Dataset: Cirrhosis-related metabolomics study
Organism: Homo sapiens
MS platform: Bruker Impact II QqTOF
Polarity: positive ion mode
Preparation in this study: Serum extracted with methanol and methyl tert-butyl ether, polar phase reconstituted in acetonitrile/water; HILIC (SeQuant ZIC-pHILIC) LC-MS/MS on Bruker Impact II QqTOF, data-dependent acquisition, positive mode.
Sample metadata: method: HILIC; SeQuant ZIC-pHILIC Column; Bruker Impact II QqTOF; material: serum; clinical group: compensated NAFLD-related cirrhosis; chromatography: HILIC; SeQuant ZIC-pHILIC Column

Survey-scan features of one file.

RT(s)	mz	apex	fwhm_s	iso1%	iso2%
2051	185.116	4.9e2	8	-	-
2051	137.070	7.2e2	39	-	-
2051	181.071	6.2e2	65	-	-
2051	437.263	5.0e2	19	-	-
2053	110.060	6.3e2	24	-	-
2054	113.060	1.2e3	13	-	-
2054	309.227	5.5e2	47	-	-
2054	211.168	5.3e2	28	-	-
2056	433.245	8.4e2	17	-	-
2057	664.461	7.3e2	36	-	-
2057	199.168	6.4e2	20	-	-
2057	123.082	5.6e2	26	-	-
2057	89.060	5.2e2	12	-	-
2060	403.093	7.0e2	17	-	-
2060	128.081	9.7e2	41	-	-
2060	128.026	4.0e2	9	-	-
2063	159.063	7.2e2	8	-	-
2063	661.235	3.9e2	18	-	-
2065	561.311	5.6e2	15	-	-
2070	115.086	6.4e2	24	-	-
2070	73.065	5.6e2	20	-	-
2071	347.196	8.1e2	28	-	-
2071	419.316	5.4e2	17	-	-
2071	155.105	4.9e2	11	-	-
2071	171.136	4.8e2	12	-	-
2072	309.227	5.5e2	47	-	-
2076	297.241	4.7e2	12	-	-
2079	433.240	8.0e2	20	-	-
2079	144.982	5.6e2	7	-	-
2079	696.928	4.4e2	12	-	-
2079	124.039	6.6e2	13	-	-
2079	110.060	6.1e2	23	-	-
2081	411.252	7.5e2	26	-	-
2081	331.225	4.5e2	4	-	-
2082	119.088	7.4e2	43	-	-
2082	89.059	6.2e2	33	-	-
2083	391.285	6.1e2	6	-	-
2083	168.071	7.4e2	38	-	-
2083	172.132	6.1e2	24	-	-
2083	101.060	5.1e2	8	-	-
